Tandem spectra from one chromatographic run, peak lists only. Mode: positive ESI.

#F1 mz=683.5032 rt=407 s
> Masse 104.109, Int. 0.13
> Masse 184.070, Int. 0.03
> Masse 299.137, Int. 0.06
> Masse 301.149, Int. 0.09
> Masse 393.260, Int. 0.04
> Masse 413.235, Int. 0.03
> Masse 485.258, Int. 0.07
> Masse 486.240, Int. 0.05
> Masse 544.332, Int. 0.04
> Masse 683.501, Int. 1.00

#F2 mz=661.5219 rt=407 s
> Masse 95.088, Int. 0.12
> Masse 121.098, Int. 0.08
> Masse 137.132, Int. 0.12
> Masse 243.203, Int. 0.13
> Masse 244.215, Int. 0.09
> Masse 261.220, Int. 0.21
> Masse 279.229, Int. 1.00
> Masse 280.230, Int. 0.21
> Masse 297.246, Int. 0.16
> Masse 298.242, Int. 0.08

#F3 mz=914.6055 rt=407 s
> Masse 104.107, Int. 0.23
> Masse 483.338, Int. 0.03
> Masse 485.262, Int. 0.16
> Masse 486.259, Int. 0.03
> Masse 522.342, Int. 0.05
> Masse 544.208, Int. 0.03
> Masse 544.279, Int. 0.02
> Masse 544.338, Int. 1.00
> Masse 545.345, Int. 0.22
> Masse 546.332, Int. 0.05

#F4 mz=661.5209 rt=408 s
> Masse 95.085, Int. 0.08
> Masse 109.101, Int. 0.11
> Masse 169.120, Int. 0.09
> Masse 243.210, Int. 0.17
> Masse 251.241, Int. 0.07
> Masse 261.222, Int. 0.31
> Masse 279.230, Int. 1.00
> Masse 280.235, Int. 0.17
> Masse 297.242, Int. 0.25
> Masse 393.256, Int. 0.09

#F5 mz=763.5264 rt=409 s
> Masse 184.073, Int. 0.43
> Masse 205.135, Int. 0.03
> Masse 383.187, Int. 0.04
> Masse 391.215, Int. 0.03
> Masse 392.243, Int. 0.03
> Masse 393.183, Int. 0.03
> Masse 393.260, Int. 1.00
> Masse 394.266, Int. 0.20
> Masse 424.223, Int. 0.03
> Masse 761.347, Int. 0.04

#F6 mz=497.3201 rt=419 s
> Masse 91.059, Int. 0.07
> Masse 105.110, Int. 0.06
> Masse 123.039, Int. 0.08
> Masse 125.001, Int. 0.05
> Masse 173.098, Int. 0.05
> Masse 184.070, Int. 0.13
> Masse 332.985, Int. 0.05
> Masse 495.281, Int. 0.07
> Masse 495.318, Int. 0.10
> Masse 497.324, Int. 1.00

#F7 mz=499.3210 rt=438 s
> Masse 137.134, Int. 0.05
> Masse 145.103, Int. 0.05
> Masse 184.068, Int. 0.06
> Masse 203.063, Int. 0.05
> Masse 243.080, Int. 0.06
> Masse 313.269, Int. 0.05
> Masse 449.362, Int. 0.05
> Masse 497.295, Int. 0.05
> Masse 497.364, Int. 0.11
> Masse 499.321, Int. 1.00

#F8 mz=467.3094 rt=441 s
> Masse 149.096, Int. 0.04
> Masse 151.073, Int. 0.04
> Masse 205.124, Int. 0.04
> Masse 209.071, Int. 0.03
> Masse 295.320, Int. 0.05
> Masse 313.270, Int. 0.03
> Masse 317.243, Int. 0.33
> Masse 318.242, Int. 0.13
> Masse 465.305, Int. 0.03
> Masse 467.308, Int. 1.00

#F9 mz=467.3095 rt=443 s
> Masse 151.075, Int. 0.03
> Masse 152.080, Int. 0.03
> Masse 179.072, Int. 0.02
> Masse 194.123, Int. 0.03
> Masse 294.315, Int. 0.14
> Masse 295.311, Int. 0.02
> Masse 317.206, Int. 0.02
> Masse 317.242, Int. 0.35
> Masse 318.246, Int. 0.06
> Masse 467.309, Int. 1.00

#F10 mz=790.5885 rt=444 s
> Masse 184.072, Int. 0.20
> Masse 317.243, Int. 0.03
> Masse 346.284, Int. 0.02
> Masse 465.297, Int. 0.08
> Masse 466.306, Int. 0.09
> Masse 467.310, Int. 1.00
> Masse 468.317, Int. 0.27
> Masse 469.329, Int. 0.05

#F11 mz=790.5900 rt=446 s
> Masse 184.073, Int. 0.61
> Masse 185.081, Int. 0.05
> Masse 346.266, Int. 0.07
> Masse 375.251, Int. 0.07
> Masse 465.292, Int. 0.12
> Masse 466.297, Int. 0.11
> Masse 467.240, Int. 0.06
> Masse 467.310, Int. 1.00
> Masse 468.317, Int. 0.26
> Masse 469.309, Int. 0.09

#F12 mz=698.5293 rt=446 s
> Masse 184.073, Int. 0.06
> Masse 345.235, Int. 0.08
> Masse 346.268, Int. 1.00
> Masse 347.218, Int. 0.02
> Masse 347.273, Int. 0.22
> Masse 348.272, Int. 0.02
> Masse 375.209, Int. 0.02
> Masse 375.250, Int. 0.15
> Masse 376.258, Int. 0.03

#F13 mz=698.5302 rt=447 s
> Masse 115.078, Int. 0.03
> Masse 184.072, Int. 0.04
> Masse 339.175, Int. 0.03
> Masse 345.193, Int. 0.04
> Masse 345.235, Int. 0.32
> Masse 346.269, Int. 1.00
> Masse 347.272, Int. 0.21
> Masse 348.272, Int. 0.03
> Masse 375.249, Int. 0.17
> Masse 376.242, Int. 0.05

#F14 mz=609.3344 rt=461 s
> Masse 135.004, Int. 0.07
> Masse 142.936, Int. 0.08
> Masse 175.052, Int. 0.05
> Masse 175.076, Int. 0.04
> Masse 279.208, Int. 0.05
> Masse 337.226, Int. 0.06
> Masse 461.200, Int. 0.05
> Masse 462.273, Int. 0.05
> Masse 607.446, Int. 0.09
> Masse 609.334, Int. 1.00

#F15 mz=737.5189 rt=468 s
> Masse 263.236, Int. 0.37
> Masse 377.264, Int. 0.57
> Masse 378.267, Int. 1.00
> Masse 379.269, Int. 0.86
> Masse 380.273, Int. 0.18
> Masse 383.242, Int. 0.79
> Masse 383.742, Int. 0.42
> Masse 384.242, Int. 0.35
> Masse 411.202, Int. 0.33
> Masse 413.196, Int. 0.14

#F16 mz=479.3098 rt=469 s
> Masse 165.090, Int. 0.06
> Masse 187.027, Int. 0.11
> Masse 227.007, Int. 0.04
> Masse 319.240, Int. 0.04
> Masse 327.188, Int. 0.09
> Masse 328.193, Int. 0.06
> Masse 395.249, Int. 0.14
> Masse 396.247, Int. 0.07
> Masse 461.292, Int. 0.05
> Masse 479.311, Int. 1.00

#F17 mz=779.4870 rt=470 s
> Masse 133.088, Int. 0.05
> Masse 146.964, Int. 0.04
> Masse 184.072, Int. 0.27
> Masse 365.195, Int. 0.13
> Masse 366.212, Int. 0.05
> Masse 377.265, Int. 0.05
> Masse 425.213, Int. 1.00
> Masse 426.216, Int. 0.20
> Masse 427.221, Int. 0.05
> Masse 721.486, Int. 0.05

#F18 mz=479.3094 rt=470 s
> Masse 123.039, Int. 0.12
> Masse 159.114, Int. 0.10
> Masse 179.074, Int. 0.07
> Masse 187.035, Int. 0.19
> Masse 203.180, Int. 0.06
> Masse 292.220, Int. 0.12
> Masse 327.189, Int. 0.20
> Masse 328.197, Int. 0.11
> Masse 395.246, Int. 0.07
> Masse 479.311, Int. 1.00

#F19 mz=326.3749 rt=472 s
> Masse 133.098, Int. 0.02
> Masse 184.204, Int. 0.05
> Masse 186.220, Int. 1.00
> Masse 187.225, Int. 0.21
> Masse 188.225, Int. 0.03
> Masse 326.375, Int. 0.94

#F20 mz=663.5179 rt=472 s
> Masse 137.098, Int. 0.05
> Masse 191.070, Int. 0.05
> Masse 309.087, Int. 0.06
> Masse 309.239, Int. 0.26
> Masse 310.229, Int. 0.08
> Masse 311.256, Int. 0.09
> Masse 337.272, Int. 0.10
> Masse 377.264, Int. 1.00
> Masse 378.267, Int. 0.19
> Masse 622.008, Int. 0.07

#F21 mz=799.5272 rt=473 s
> Masse 133.081, Int. 0.02
> Masse 184.072, Int. 0.14
> Masse 374.188, Int. 0.03
> Masse 377.265, Int. 1.00
> Masse 378.265, Int. 0.19
> Masse 443.345, Int. 0.02
> Masse 445.242, Int. 0.04

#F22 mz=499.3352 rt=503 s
> Masse 93.058, Int. 0.05
> Masse 96.095, Int. 0.06
> Masse 140.068, Int. 0.23
> Masse 149.131, Int. 0.05
> Masse 157.967, Int. 0.05
> Masse 253.104, Int. 0.06
> Masse 341.154, Int. 0.05
> Masse 497.288, Int. 0.08
> Masse 497.349, Int. 0.08
> Masse 499.340, Int. 1.00

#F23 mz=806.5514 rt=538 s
> Masse 89.062, Int. 0.18
> Masse 133.085, Int. 0.11
> Masse 146.984, Int. 0.11
> Masse 147.101, Int. 0.19
> Masse 177.110, Int. 0.12
> Masse 184.073, Int. 1.00
> Masse 185.075, Int. 0.10
> Masse 191.127, Int. 0.09
> Masse 205.143, Int. 0.08
> Masse 213.101, Int. 0.12

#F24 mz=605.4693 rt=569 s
> Masse 99.051, Int. 0.06
> Masse 135.006, Int. 0.07
> Masse 200.950, Int. 0.09
> Masse 276.941, Int. 0.05
> Masse 307.181, Int. 0.08
> Masse 307.220, Int. 0.23
> Masse 308.229, Int. 0.11
> Masse 309.122, Int. 0.08
> Masse 321.238, Int. 0.23
> Masse 605.472, Int. 1.00

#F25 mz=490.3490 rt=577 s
> Masse 95.090, Int. 0.07
> Masse 105.035, Int. 0.21
> Masse 135.119, Int. 0.05
> Masse 149.022, Int. 0.04
> Masse 149.059, Int. 1.00
> Masse 150.062, Int. 0.06
> Masse 175.010, Int. 0.04
> Masse 307.264, Int. 0.48
> Masse 308.266, Int. 0.07
> Masse 361.197, Int. 0.09

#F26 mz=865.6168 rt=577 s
> Masse 101.054, Int. 0.09
> Masse 129.085, Int. 0.09
> Masse 133.085, Int. 0.16
> Masse 147.104, Int. 0.20
> Masse 173.112, Int. 0.09
> Masse 191.129, Int. 0.12
> Masse 205.144, Int. 0.12
> Masse 495.303, Int. 1.00
> Masse 496.313, Int. 0.31
> Masse 865.627, Int. 0.09

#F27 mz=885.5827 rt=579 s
> Masse 101.077, Int. 0.08
> Masse 133.085, Int. 0.14
> Masse 147.100, Int. 0.11
> Masse 177.098, Int. 0.07
> Masse 205.144, Int. 0.12
> Masse 236.156, Int. 0.07
> Masse 270.980, Int. 0.08
> Masse 495.304, Int. 1.00
> Masse 496.298, Int. 0.10
> Masse 544.894, Int. 0.08

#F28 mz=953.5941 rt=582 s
> Masse 191.129, Int. 0.07
> Masse 226.950, Int. 0.07
> Masse 270.976, Int. 0.11
> Masse 311.159, Int. 0.06
> Masse 481.260, Int. 0.07
> Masse 491.318, Int. 0.06
> Masse 495.301, Int. 1.00
> Masse 496.305, Int. 0.28
> Masse 497.312, Int. 0.10
> Masse 768.510, Int. 0.06

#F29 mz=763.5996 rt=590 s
> Masse 89.060, Int. 0.05
> Masse 103.078, Int. 0.04
> Masse 133.089, Int. 0.07
> Masse 147.100, Int. 0.14
> Masse 177.113, Int. 0.10
> Masse 184.072, Int. 1.00
> Masse 185.072, Int. 0.05
> Masse 191.129, Int. 0.07
> Masse 244.982, Int. 0.05
> Masse 315.000, Int. 0.06

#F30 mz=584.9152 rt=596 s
> Masse 99.043, Int. 0.32
> Masse 135.002, Int. 0.39
> Masse 158.094, Int. 0.30
> Masse 182.082, Int. 0.32
> Masse 244.974, Int. 0.52
> Masse 270.972, Int. 0.78
> Masse 315.002, Int. 1.00
> Masse 379.246, Int. 0.28
> Masse 381.963, Int. 0.34
> Masse 583.299, Int. 0.67

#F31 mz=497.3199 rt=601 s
> Masse 90.976, Int. 0.12
> Masse 123.044, Int. 0.09
> Masse 135.002, Int. 0.11
> Masse 158.961, Int. 0.12
> Masse 209.073, Int. 0.06
> Masse 226.951, Int. 0.10
> Masse 253.145, Int. 0.07
> Masse 351.205, Int. 0.08
> Masse 441.219, Int. 0.06
> Masse 497.319, Int. 1.00

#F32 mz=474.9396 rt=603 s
> Masse 132.987, Int. 0.24
> Masse 135.002, Int. 1.00
> Masse 161.017, Int. 0.08
> Masse 173.018, Int. 0.08
> Masse 200.950, Int. 0.17
> Masse 270.975, Int. 0.33
> Masse 347.177, Int. 0.25
> Masse 348.179, Int. 0.16
> Masse 403.231, Int. 0.33
> Masse 473.405, Int. 0.10

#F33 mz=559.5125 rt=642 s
> Masse 110.099, Int. 0.08
> Masse 123.036, Int. 0.07
> Masse 124.084, Int. 0.06
> Masse 135.007, Int. 0.09
> Masse 158.962, Int. 0.12
> Masse 181.083, Int. 0.06
> Masse 216.918, Int. 0.13
> Masse 217.011, Int. 0.06
> Masse 226.954, Int. 0.10
> Masse 559.513, Int. 1.00

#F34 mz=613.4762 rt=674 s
> Masse 135.001, Int. 0.08
> Masse 175.042, Int. 0.06
> Masse 195.065, Int. 0.07
> Masse 221.083, Int. 0.07
> Masse 226.950, Int. 0.11
> Masse 270.978, Int. 0.09
> Masse 283.264, Int. 0.10
> Masse 309.167, Int. 0.08
> Masse 309.212, Int. 0.06
> Masse 613.478, Int. 1.00

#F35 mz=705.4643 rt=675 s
> Masse 158.961, Int. 0.07
> Masse 226.951, Int. 0.17
> Masse 251.097, Int. 0.06
> Masse 359.254, Int. 0.06
> Masse 551.334, Int. 0.07
> Masse 607.395, Int. 0.12
> Masse 637.481, Int. 1.00
> Masse 638.478, Int. 0.48
> Masse 663.454, Int. 0.07
> Masse 664.457, Int. 0.07

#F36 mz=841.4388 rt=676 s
> Masse 90.981, Int. 0.12
> Masse 126.026, Int. 0.06
> Masse 158.962, Int. 0.21
> Masse 181.089, Int. 0.08
> Masse 226.954, Int. 1.00
> Masse 256.955, Int. 0.07
> Masse 362.928, Int. 0.07
> Masse 367.182, Int. 0.06
> Masse 368.203, Int. 0.06
> Masse 637.471, Int. 0.13

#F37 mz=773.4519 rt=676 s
> Masse 89.059, Int. 0.05
> Masse 226.953, Int. 0.12
> Masse 247.017, Int. 0.08
> Masse 369.186, Int. 0.07
> Masse 385.181, Int. 0.08
> Masse 393.227, Int. 0.06
> Masse 637.477, Int. 1.00
> Masse 638.489, Int. 0.47
> Masse 639.485, Int. 0.09
> Masse 771.491, Int. 0.06

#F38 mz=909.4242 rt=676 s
> Masse 147.033, Int. 0.04
> Masse 158.963, Int. 0.20
> Masse 160.031, Int. 0.05
> Masse 226.950, Int. 1.00
> Masse 227.958, Int. 0.06
> Masse 294.933, Int. 0.10
> Masse 295.107, Int. 0.05
> Masse 297.137, Int. 0.04
> Masse 485.160, Int. 0.04
> Masse 637.485, Int. 0.13

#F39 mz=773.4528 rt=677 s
> Masse 157.123, Int. 0.05
> Masse 158.963, Int. 0.07
> Masse 209.124, Int. 0.05
> Masse 226.949, Int. 0.10
> Masse 270.982, Int. 0.06
> Masse 379.178, Int. 0.06
> Masse 505.313, Int. 0.05
> Masse 637.478, Int. 1.00
> Masse 638.480, Int. 0.42
> Masse 639.490, Int. 0.08

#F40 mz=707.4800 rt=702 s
> Masse 135.003, Int. 0.14
> Masse 251.118, Int. 0.08
> Masse 495.259, Int. 0.11
> Masse 551.325, Int. 0.10
> Masse 569.401, Int. 0.12
> Masse 607.394, Int. 0.15
> Masse 639.491, Int. 1.00
> Masse 640.495, Int. 0.40
> Masse 641.502, Int. 0.13
> Masse 663.458, Int. 0.20

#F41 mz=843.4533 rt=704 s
> Masse 101.096, Int. 0.07
> Masse 123.046, Int. 0.07
> Masse 129.095, Int. 0.08
> Masse 158.963, Int. 0.66
> Masse 177.121, Int. 0.09
> Masse 209.110, Int. 0.09
> Masse 226.950, Int. 1.00
> Masse 241.001, Int. 0.08
> Masse 279.111, Int. 0.06
> Masse 639.497, Int. 0.14

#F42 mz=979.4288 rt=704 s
> Masse 158.947, Int. 0.05
> Masse 158.965, Int. 0.15
> Masse 177.010, Int. 0.05
> Masse 226.948, Int. 1.00
> Masse 294.944, Int. 0.05
> Masse 321.113, Int. 0.05
> Masse 362.922, Int. 0.13
> Masse 501.454, Int. 0.06
> Masse 568.273, Int. 0.05
> Masse 619.510, Int. 0.05

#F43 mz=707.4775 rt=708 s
> Masse 173.018, Int. 0.07
> Masse 176.068, Int. 0.09
> Masse 607.376, Int. 0.09
> Masse 639.496, Int. 1.00
> Masse 640.502, Int. 0.37
> Masse 641.475, Int. 0.08
> Masse 641.511, Int. 0.07
> Masse 642.530, Int. 0.07
> Masse 663.455, Int. 0.13
> Masse 664.453, Int. 0.09

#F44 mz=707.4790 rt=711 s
> Masse 303.226, Int. 0.10
> Masse 337.265, Int. 0.07
> Masse 359.253, Int. 0.04
> Masse 360.264, Int. 0.03
> Masse 551.323, Int. 0.03
> Masse 607.388, Int. 0.05
> Masse 608.398, Int. 0.03
> Masse 639.491, Int. 1.00
> Masse 640.499, Int. 0.38
> Masse 641.494, Int. 0.14

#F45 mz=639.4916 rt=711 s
> Masse 181.089, Int. 0.11
> Masse 191.029, Int. 0.08
> Masse 195.117, Int. 0.07
> Masse 197.078, Int. 0.08
> Masse 283.254, Int. 0.18
> Masse 289.165, Int. 0.08
> Masse 311.290, Int. 0.13
> Masse 333.281, Int. 0.07
> Masse 337.275, Int. 0.17
> Masse 639.492, Int. 1.00

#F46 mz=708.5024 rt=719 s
> Masse 495.264, Int. 0.42
> Masse 496.264, Int. 0.16
> Masse 551.322, Int. 0.78
> Masse 552.335, Int. 0.27
> Masse 607.386, Int. 0.78
> Masse 608.390, Int. 0.33
> Masse 639.494, Int. 1.00
> Masse 640.503, Int. 0.41
> Masse 663.447, Int. 0.46
> Masse 664.451, Int. 0.43

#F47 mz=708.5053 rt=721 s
> Masse 495.266, Int. 0.67
> Masse 496.265, Int. 0.17
> Masse 551.326, Int. 1.00
> Masse 552.329, Int. 0.32
> Masse 607.390, Int. 0.79
> Masse 608.393, Int. 0.29
> Masse 639.495, Int. 0.26
> Masse 640.495, Int. 0.11
> Masse 663.450, Int. 0.57
> Masse 664.458, Int. 0.22

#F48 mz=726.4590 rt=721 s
> Masse 685.434, Int. 1.00
> Masse 686.437, Int. 0.45
> Masse 687.440, Int. 0.12

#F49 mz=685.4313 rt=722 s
> Masse 685.433, Int. 1.00

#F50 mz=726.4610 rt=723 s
> Masse 685.433, Int. 1.00
> Masse 686.437, Int. 0.46
> Masse 687.440, Int. 0.12

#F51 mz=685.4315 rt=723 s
> Masse 685.432, Int. 1.00

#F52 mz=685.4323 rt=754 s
> Masse 99.046, Int. 0.05
> Masse 135.005, Int. 0.09
> Masse 175.029, Int. 0.10
> Masse 181.080, Int. 0.09
> Masse 195.093, Int. 0.05
> Masse 269.134, Int. 0.05
> Masse 339.129, Int. 0.05
> Masse 398.781, Int. 0.05
> Masse 616.501, Int. 0.07
> Masse 685.438, Int. 1.00

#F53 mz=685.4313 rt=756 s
> Masse 85.067, Int. 0.05
> Masse 135.003, Int. 0.04
> Masse 179.106, Int. 0.04
> Masse 269.134, Int. 0.04
> Masse 309.178, Int. 0.03
> Masse 317.207, Int. 0.04
> Masse 351.131, Int. 0.06
> Masse 467.285, Int. 0.04
> Masse 615.476, Int. 0.05
> Masse 685.434, Int. 1.00

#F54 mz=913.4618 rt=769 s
> Masse 158.968, Int. 0.18
> Masse 161.017, Int. 0.06
> Masse 222.091, Int. 0.06
> Masse 226.952, Int. 1.00
> Masse 228.959, Int. 0.06
> Masse 253.098, Int. 0.07
> Masse 294.934, Int. 0.11
> Masse 295.108, Int. 0.06
> Masse 296.091, Int. 0.05
> Masse 445.347, Int. 0.06

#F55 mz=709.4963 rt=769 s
> Masse 90.978, Int. 0.03
> Masse 337.274, Int. 0.04
> Masse 361.260, Int. 0.04
> Masse 495.257, Int. 0.05
> Masse 551.324, Int. 0.09
> Masse 552.337, Int. 0.03
> Masse 607.395, Int. 0.12
> Masse 641.508, Int. 1.00
> Masse 642.509, Int. 0.45
> Masse 643.514, Int. 0.13

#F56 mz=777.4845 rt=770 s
> Masse 111.121, Int. 0.05
> Masse 158.020, Int. 0.08
> Masse 162.049, Int. 0.05
> Masse 162.994, Int. 0.09
> Masse 168.986, Int. 0.06
> Masse 197.082, Int. 0.05
> Masse 327.184, Int. 0.06
> Masse 641.511, Int. 1.00
> Masse 642.518, Int. 0.47
> Masse 643.514, Int. 0.10

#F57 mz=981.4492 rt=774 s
> Masse 121.056, Int. 0.06
> Masse 158.966, Int. 0.16
> Masse 226.949, Int. 1.00
> Masse 229.087, Int. 0.06
> Masse 362.922, Int. 0.16
> Masse 363.888, Int. 0.06
> Masse 365.145, Int. 0.07
> Masse 397.206, Int. 0.06
> Masse 448.263, Int. 0.06
> Masse 567.232, Int. 0.06

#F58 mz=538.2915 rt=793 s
> Masse 200.952, Int. 1.00
> Masse 226.950, Int. 0.05
> Masse 291.153, Int. 0.05
> Masse 336.927, Int. 0.19
> Masse 363.790, Int. 0.09
> Masse 381.802, Int. 0.05
> Masse 453.792, Int. 0.12
> Masse 455.787, Int. 0.06
> Masse 489.794, Int. 0.04
> Masse 536.611, Int. 0.04

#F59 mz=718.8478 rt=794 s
> Masse 174.953, Int. 0.11
> Masse 200.951, Int. 0.20
> Masse 226.948, Int. 0.28
> Masse 310.926, Int. 0.48
> Masse 336.924, Int. 0.24
> Masse 378.913, Int. 1.00
> Masse 446.897, Int. 0.46
> Masse 447.898, Int. 0.14
> Masse 514.887, Int. 0.35
> Masse 582.878, Int. 0.20

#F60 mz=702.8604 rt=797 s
> Masse 158.963, Int. 0.19
> Masse 226.950, Int. 1.00
> Masse 227.953, Int. 0.05
> Masse 294.938, Int. 0.08
> Masse 362.925, Int. 0.20
> Masse 430.910, Int. 0.12
> Masse 498.897, Int. 0.02

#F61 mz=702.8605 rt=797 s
> Masse 90.978, Int. 0.04
> Masse 158.963, Int. 0.16
> Masse 184.075, Int. 0.03
> Masse 226.949, Int. 1.00
> Masse 227.951, Int. 0.04
> Masse 294.939, Int. 0.05
> Masse 362.923, Int. 0.10
> Masse 430.913, Int. 0.05

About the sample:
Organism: Mus musculus
MS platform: maXis 4G
Sample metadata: treatment: vehicle; material: feces; extract: methanol-water (7:3)
Study: Bile acids gavage experiment
